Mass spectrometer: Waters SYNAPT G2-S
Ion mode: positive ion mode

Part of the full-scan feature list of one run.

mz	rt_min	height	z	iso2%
209.981	14.39	3.9e2	-	-
156.973	14.39	3.0e2	-	-
276.897	14.39	1.8e2	-	-
259.871	14.39	1.6e2	-	-
120.011	14.39	1.6e2	-	-
189.001	14.39	1.5e2	-	-
125.973	14.39	1.4e2	-	-
201.046	14.39	1.3e2	-	-
126.956	14.39	1.2e2	-	-
165.990	14.39	9.7e1	-	-
121.064	14.42	3.7e2	-	-
193.144	14.42	1.4e2	-	-
210.950	14.44	2.0e2	-	-
241.884	14.46	4.0e2	-	-
229.893	14.46	3.0e2	-	-
256.854	14.46	2.2e2	-	-
254.868	14.46	2.0e2	-	-
183.097	14.46	2.0e2	-	-
475.323	14.46	1.9e2	-	-
150.915	14.46	1.8e2	-	-
138.972	14.46	1.8e2	-	-
254.889	14.46	1.7e2	-	-
196.919	14.46	1.6e2	-	-
125.986	14.46	1.5e2	-	-
250.858	14.46	1.2e2	-	-
183.963	14.46	9.8e1	-	-
131.930	14.47	4.3e2	-	-
206.154	14.47	3.6e2	-	-
242.011	14.47	2.8e2	-	-
144.996	14.47	2.1e2	-	-
177.957	14.47	1.5e2	-	-
150.113	14.47	1.5e2	-	-
295.847	14.49	2.0e2	-	-
203.107	14.49	1.6e2	-	-
135.970	14.49	1.4e2	-	-
169.086	14.49	1.1e2	-	-
192.123	14.49	1.1e2	-	-
180.112	14.51	2.2e2	-	-
177.112	14.51	1.9e2	-	-
223.065	14.51	1.8e2	-	-
